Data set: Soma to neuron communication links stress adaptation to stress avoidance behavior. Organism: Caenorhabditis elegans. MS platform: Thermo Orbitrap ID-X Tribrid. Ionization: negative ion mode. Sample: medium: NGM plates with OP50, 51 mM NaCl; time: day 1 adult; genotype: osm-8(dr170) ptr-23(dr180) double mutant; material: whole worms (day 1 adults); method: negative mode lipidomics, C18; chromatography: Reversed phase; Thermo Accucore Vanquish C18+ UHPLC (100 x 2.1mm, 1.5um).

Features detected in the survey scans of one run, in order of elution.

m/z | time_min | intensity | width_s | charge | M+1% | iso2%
1008.8342 | 20.02 | 1.2e5 | 5 | 1 | 70 | -
995.8224 | 20.04 | 3.1e5 | 5 | - | - | -
768.7080 | 20.04 | 1.9e5 | 6 | - | - | -
417.3218 | 20.04 | 1.6e5 | 130 | - | - | -
297.2797 | 20.04 | 1.2e5 | 101 | 1 | 22 | -
947.7897 | 20.04 | 8.5e4 | 6 | - | - | -
299.2015 | 20.04 | 7.4e4 | 83 | - | - | -
982.8168 | 20.04 | 7.3e4 | 15 | - | - | -
973.8052 | 20.04 | 5.1e4 | 11 | - | - | -
980.8027 | 20.07 | 1.1e5 | 8 | - | - | -
986.7080 | 20.07 | 1.1e5 | 6 | - | - | -
1017.8069 | 20.07 | 1.0e5 | 6 | - | - | -
1022.8141 | 20.10 | 3.2e5 | 8 | 1 | 78 | 27
966.7878 | 20.10 | 6.1e4 | 8 | - | - | -
399.3295 | 20.10 | 5.6e4 | 91 | - | - | -
315.0753 | 20.10 | 4.6e4 | 43 | - | - | -
751.6452 | 20.12 | 5.2e4 | 9 | - | - | -
657.5312 | 20.12 | 5.2e4 | 6 | - | - | -
507.5143 | 20.15 | 2.6e5 | 6 | - | - | -
996.8338 | 20.15 | 2.3e5 | 6 | 1 | 84 | -
463.3453 | 20.15 | 5.6e4 | 77 | - | - | -
325.3110 | 20.15 | 5.0e4 | 97 | - | - | -
313.0783 | 20.17 | 2.6e5 | 40 | - | - | -
968.8029 | 20.17 | 9.6e4 | 11 | 1 | 64 | -
521.5299 | 20.17 | 9.4e4 | 20 | 1 | 41 | -
701.5935 | 20.17 | 8.1e4 | 59 | - | - | -
391.2883 | 20.17 | 7.8e4 | 92 | - | - | -
974.7077 | 20.17 | 5.4e4 | 11 | - | - | -
258.0230 | 20.20 | 6.1e4 | 49 | - | - | -
283.2543 | 20.20 | 5.7e4 | 49 | - | - | -
418.3251 | 20.20 | 4.6e4 | 66 | - | - | -
1010.8140 | 20.22 | 3.7e5 | 8 | 1 | 63 | 20
1018.8193 | 20.22 | 1.2e5 | 9 | 1 | 89 | -
467.3026 | 20.22 | 6.4e4 | 117 | - | - | -
893.7217 | 20.22 | 5.0e4 | 9 | 1 | 72 | -
257.2120 | 20.22 | 4.4e4 | 47 | - | - | -
980.8033 | 20.25 | 2.6e5 | 11 | 1 | 46 | -
752.7129 | 20.25 | 2.6e5 | 6 | 1 | 50 | -
611.5436 | 20.25 | 1.8e5 | 5 | - | - | -
290.9686 | 20.25 | 1.8e5 | 76 | - | - | -
369.2827 | 20.25 | 1.4e5 | 88 | 1 | 18 | -
314.0097 | 20.25 | 7.1e4 | 57 | - | - | -
466.3103 | 20.27 | 1.0e5 | 157 | - | - | -
1036.8285 | 20.27 | 6.3e4 | 11 | 1 | 62 | -
283.2741 | 20.27 | 6.2e4 | 24 | - | - | -
468.2813 | 20.27 | 6.2e4 | 97 | - | - | -
776.6146 | 20.30 | 1.0e5 | 74 | 1 | 38 | -
385.3140 | 20.32 | 8.3e4 | 106 | - | - | -
907.7380 | 20.32 | 8.3e4 | 6 | - | - | -
535.5456 | 20.32 | 4.8e4 | 32 | - | - | -
1008.8344 | 20.37 | 2.2e5 | 6 | 1 | 91 | -
950.7075 | 20.37 | 7.5e4 | 8 | - | - | -
1020.8329 | 20.37 | 6.1e4 | 19 | 1 | 67 | -
982.8179 | 20.40 | 1.7e5 | 10 | 1 | 60 | 20
955.7803 | 20.40 | 6.3e4 | 12 | 1 | 66 | -
1024.8284 | 20.43 | 5.9e4 | 10 | 1 | 53 | -
964.7235 | 20.45 | 4.8e4 | 5 | - | - | -
1022.8495 | 20.48 | 4.4e4 | 12 | - | - | -
537.3465 | 20.51 | 1.1e5 | 213 | 1 | 42 | -
1008.8349 | 20.55 | 1.1e5 | 6 | - | - | -
451.3245 | 20.57 | 5.2e4 | 56 | - | - | -
775.6119 | 20.59 | 1.9e5 | 73 | - | - | -
909.5058 | 20.59 | 1.5e5 | 5 | 1 | 51 | -
968.5471 | 20.59 | 1.2e5 | 5 | - | - | -
949.7487 | 20.61 | 8.0e4 | 6 | 1 | 55 | -
952.7239 | 20.61 | 6.3e4 | 6 | 1 | 66 | -
1010.8480 | 20.64 | 5.0e4 | 10 | 1 | 87 | -
263.9398 | 20.68 | 6.0e4 | 56 | - | - | -
932.8275 | 20.69 | 1.7e5 | 5 | 1 | 67 | 22
983.8115 | 20.69 | 8.7e4 | 8 | 1 | 69 | -
963.7640 | 20.69 | 5.4e4 | 5 | 1 | 52 | -
283.2743 | 20.71 | 4.5e4 | 13 | - | - | -
937.7706 | 20.74 | 3.7e5 | 9 | - | - | -
939.7779 | 20.74 | 8.9e4 | 7 | - | - | -
938.7738 | 20.78 | 2.2e5 | 8 | - | - | -
946.8427 | 20.78 | 5.6e4 | 6 | 1 | 60 | -
913.7489 | 20.83 | 5.2e4 | 4 | 1 | 79 | -
916.8325 | 20.86 | 7.8e4 | 4 | 1 | 91 | -
927.7644 | 20.90 | 6.4e4 | 5 | 1 | 56 | -
960.8582 | 20.91 | 8.2e4 | 3 | 1 | 79 | 25
930.8482 | 20.92 | 4.7e4 | 4 | 1 | 57 | -
901.7488 | 20.98 | 1.0e5 | 5 | 1 | 59 | -
255.2363 | 20.99 | 4.7e4 | 6 | - | - | -
965.8011 | 21.01 | 4.3e5 | 8 | 1 | 66 | 23
915.7643 | 21.02 | 1.5e5 | 4 | 1 | 49 | 18
929.7803 | 21.07 | 1.2e5 | 4 | 1 | 59 | -
903.7643 | 21.10 | 7.4e4 | 3 | 1 | 51 | -
955.7955 | 21.10 | 5.1e4 | 4 | 1 | 62 | -
917.7800 | 21.15 | 6.9e4 | 4 | 1 | 55 | -
943.7953 | 21.22 | 1.6e5 | 3 | 1 | 65 | 23
341.1453 | 21.23 | 5.0e4 | 65 | - | - | -
990.6257 | 21.25 | 2.2e5 | 3 | 1 | 56 | 19
957.8112 | 21.26 | 7.5e4 | 5 | 1 | 82 | 28
255.2363 | 21.29 | 4.9e4 | 4 | - | - | -
931.7956 | 21.29 | 6.9e4 | 4 | 1 | 92 | 23
368.2414 | 21.31 | 5.6e4 | 9 | - | - | -
945.8108 | 21.31 | 5.6e4 | 4 | 1 | 50 | -
311.2055 | 21.32 | 4.5e4 | 35 | - | - | -
294.1788 | 21.33 | 9.1e4 | 84 | - | - | -
286.0360 | 21.33 | 7.1e4 | 50 | 1 | 13 | -
288.0025 | 21.33 | 5.8e4 | 31 | - | - | -
287.9833 | 21.33 | 5.4e4 | 11 | - | - | -
287.9901 | 21.34 | 1.4e5 | 12 | - | - | -
350.0095 | 21.35 | 1.9e5 | 37 | 1 | 13 | -
293.1755 | 21.35 | 3.7e5 | 256 | - | - | -
1021.8633 | 21.36 | 3.5e5 | 7 | 1 | 68 | 24
971.8264 | 21.39 | 8.7e4 | 4 | 1 | 61 | 25
1018.6568 | 21.40 | 1.4e5 | 3 | 1 | 53 | 17
285.9996 | 21.41 | 3.4e5 | 232 | - | - | -
305.9866 | 21.41 | 7.6e4 | 36 | 1 | 23 | -
288.9978 | 21.42 | 3.4e5 | 245 | - | - | -
288.0045 | 21.42 | 5.5e4 | 50 | - | - | -
289.9980 | 21.44 | 1.7e5 | 187 | - | - | -
959.8264 | 21.44 | 7.1e4 | 3 | 1 | 57 | 25
289.0304 | 21.48 | 1.1e5 | 90 | - | - | -
353.1963 | 21.51 | 5.8e4 | 50 | 1 | 29 | -
310.2022 | 21.51 | 2.0e5 | 135 | - | - | -
1046.6882 | 21.55 | 5.8e4 | 4 | 1 | 80 | 26
265.9466 | 21.56 | 7.4e4 | 62 | - | - | -
283.2547 | 21.58 | 4.9e4 | 12 | - | - | -
263.9496 | 21.59 | 2.2e5 | 76 | - | - | -
1194.0105 | 21.59 | 5.4e4 | 6 | 1 | 75 | 34
311.1862 | 21.59 | 1.4e5 | 103 | - | - | -
287.9901 | 21.59 | 1.3e5 | 6 | - | - | -
301.9734 | 21.59 | 4.7e4 | 24 | - | - | -
287.9834 | 21.59 | 4.6e4 | 7 | - | - | -
990.8325 | 21.61 | 6.6e4 | 4 | 1 | 44 | -
432.9531 | 21.66 | 9.8e4 | 150 | - | - | -
474.9637 | 21.66 | 6.5e4 | 79 | - | - | -
341.9655 | 21.67 | 1.1e5 | 105 | - | - | -
1004.8484 | 21.69 | 4.6e4 | 9 | 1 | 64 | -
283.2543 | 21.70 | 4.8e4 | 10 | - | - | -
1222.0423 | 21.70 | 1.6e5 | 7 | 1 | 81 | -
1224.0489 | 21.73 | 5.6e4 | 6 | - | - | -
1018.8641 | 21.77 | 6.8e4 | 4 | 1 | 55 | 22
389.2916 | 21.79 | 9.1e4 | 239 | - | - | -
372.9714 | 21.79 | 7.8e4 | 103 | - | - | -
1304.1660 | 21.84 | 1.3e5 | 4 | 1 | 100 | 49
1280.1217 | 21.84 | 4.7e4 | 5 | 1 | 120 | 78
1251.0768 | 21.85 | 1.2e5 | 7 | 1 | 46 | 16
1307.1380 | 21.85 | 1.0e5 | 4 | 1 | 91 | 52
391.3055 | 21.86 | 9.1e4 | 222 | - | - | -
1250.0735 | 21.87 | 1.4e5 | 7 | - | - | -
283.2560 | 21.87 | 6.3e4 | 14 | - | - | -
290.9686 | 21.89 | 3.4e5 | 130 | - | - | -
346.2594 | 21.89 | 1.9e5 | 286 | - | - | -
283.2744 | 21.89 | 6.4e4 | 81 | - | - | -
288.0043 | 21.90 | 4.6e4 | 19 | - | - | -
283.2542 | 21.92 | 5.5e4 | 33 | - | - | -
275.1650 | 21.92 | 4.7e4 | 143 | - | - | -
1278.1047 | 22.02 | 6.5e4 | 6 | 1 | 82 | -
399.3295 | 22.02 | 4.9e4 | 194 | - | - | -
270.2517 | 22.04 | 5.0e4 | 140 | - | - | -
418.3251 | 22.04 | 4.7e4 | 130 | - | - | -
292.1916 | 22.10 | 1.1e5 | 415 | - | - | -
257.2397 | 22.10 | 6.4e4 | 136 | - | - | -
347.2628 | 22.12 | 4.6e4 | 110 | - | - | -
265.1478 | 22.13 | 6.3e4 | 40 | - | - | -
285.2710 | 22.14 | 1.3e5 | 222 | - | - | -
297.9890 | 22.15 | 5.7e4 | 107 | - | - | -
292.0248 | 22.19 | 6.5e4 | 293 | - | - | -
299.2014 | 22.20 | 1.0e5 | 232 | - | - | -
417.3217 | 22.21 | 1.6e5 | 286 | - | - | -
283.2560 | 22.23 | 5.9e4 | 3 | - | - | -
277.1807 | 22.27 | 1.5e5 | 288 | - | - | -
283.2556 | 22.35 | 6.2e4 | 4 | - | - | -
311.1684 | 22.51 | 5.7e4 | 273 | - | - | -
473.2176 | 22.57 | 5.5e4 | 142 | - | - | -
283.2545 | 22.58 | 6.4e4 | 12 | - | - | -
283.2547 | 22.60 | 5.2e4 | 17 | - | - | -
301.2170 | 22.63 | 7.3e4 | 209 | - | - | -
283.2723 | 22.74 | 6.0e4 | 26 | - | - | -
283.2551 | 22.77 | 5.8e4 | 12 | - | - | -
283.2601 | 22.78 | 1.2e5 | 5 | - | - | -
613.5591 | 22.79 | 4.8e4 | 180 | - | - | -
507.3538 | 22.96 | 1.3e5 | 311 | - | - | -
683.1004 | 22.99 | 7.6e4 | 328 | - | - | -
255.2363 | 22.99 | 5.0e4 | 6 | - | - | -
283.2540 | 23.01 | 5.7e4 | 16 | - | - | -
283.2558 | 23.07 | 5.1e4 | 9 | - | - | -
265.1478 | 23.09 | 6.0e4 | 233 | - | - | -
391.3145 | 23.13 | 7.7e4 | 219 | - | - | -
283.2547 | 23.17 | 4.8e4 | 7 | - | - | -
283.2549 | 23.18 | 5.5e4 | 9 | - | - | -
325.1841 | 23.39 | 6.4e4 | 244 | - | - | -
283.2542 | 23.43 | 5.0e4 | 33 | - | - | -
283.2559 | 23.45 | 4.7e4 | 9 | - | - | -
283.2560 | 23.49 | 5.4e4 | 3 | - | - | -
283.2554 | 23.69 | 5.1e4 | 20 | - | - | -
435.3143 | 23.72 | 4.5e4 | 185 | - | - | -
283.2601 | 23.86 | 8.8e4 | 4 | - | - | -
283.2601 | 23.95 | 9.3e4 | 5 | - | - | -
255.2381 | 24.02 | 4.8e4 | 9 | - | - | -
283.2550 | 24.09 | 4.9e4 | 21 | - | - | -
283.2560 | 24.17 | 5.7e4 | 4 | - | - | -
265.0480 | 24.22 | 1.6e5 | 279 | - | - | -
283.2539 | 24.29 | 4.6e4 | 7 | - | - | -
451.3245 | 24.29 | 1.1e5 | 271 | - | - | -
255.2363 | 24.29 | 5.2e4 | 7 | - | - | -
283.2744 | 24.33 | 5.0e4 | 69 | - | - | -
